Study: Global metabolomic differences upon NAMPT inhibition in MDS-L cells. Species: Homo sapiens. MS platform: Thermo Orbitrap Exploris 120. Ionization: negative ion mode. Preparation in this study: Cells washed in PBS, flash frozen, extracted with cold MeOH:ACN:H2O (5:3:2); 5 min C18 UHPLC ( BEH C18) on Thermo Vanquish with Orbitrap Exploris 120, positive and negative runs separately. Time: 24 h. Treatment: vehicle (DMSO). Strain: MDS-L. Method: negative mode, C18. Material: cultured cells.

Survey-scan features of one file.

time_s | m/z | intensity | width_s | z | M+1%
165 | 433.336 | 3.7e4 | 5 | - | -
165 | 317.161 | 3.7e4 | 4 | - | -
165 | 184.916 | 3.5e4 | 5 | - | -
165 | 160.997 | 2.9e4 | 2 | - | -
166 | 301.217 | 9.3e4 | 2 | - | -
166 | 704.568 | 5.4e4 | 9 | - | -
166 | 227.015 | 5.1e4 | 4 | - | -
166 | 760.513 | 4.5e4 | 20 | - | -
166 | 269.212 | 4.3e4 | 24 | - | -
166 | 585.360 | 2.9e4 | 3 | - | -
166 | 140.986 | 7.3e4 | 18 | - | -
166 | 171.832 | 4.8e4 | 9 | - | -
166 | 289.129 | 4.5e4 | 12 | - | -
166 | 315.109 | 4.2e4 | 5 | - | -
166 | 103.957 | 3.9e4 | 2 | - | -
166 | 233.103 | 3.9e4 | 2 | - | -
166 | 210.044 | 3.6e4 | 3 | - | -
166 | 618.485 | 3.5e4 | 12 | - | -
166 | 211.988 | 3.4e4 | 10 | - | -
166 | 211.061 | 3.3e4 | 1 | - | -
166 | 127.077 | 2.9e4 | 3 | - | -
167 | 360.193 | 8.5e4 | 1 | - | -
167 | 185.045 | 4.2e4 | 3 | - | -
167 | 472.258 | 2.9e4 | 4 | - | -
167 | 113.024 | 2.8e4 | 4 | - | -
167 | 96.009 | 2.8e4 | 4 | - | -
167 | 130.957 | 2.7e4 | 2 | - | -
167 | 671.298 | 5.4e4 | 5 | - | -
167 | 257.067 | 3.5e4 | 8 | - | -
167 | 239.093 | 3.2e4 | 3 | - | -
167 | 84.009 | 3.2e4 | 3 | - | -
167 | 366.222 | 3.0e4 | 9 | - | -
167 | 538.377 | 5.7e4 | 3 | - | -
167 | 122.976 | 5.1e4 | 8 | - | -
167 | 778.560 | 4.0e4 | 8 | - | -
167 | 199.170 | 3.8e4 | 3 | - | -
167 | 521.387 | 3.0e4 | 4 | - | -
167 | 836.539 | 5.7e4 | 13 | - | -
167 | 425.185 | 5.3e4 | 3 | - | -
167 | 116.944 | 4.3e4 | 5 | - | -
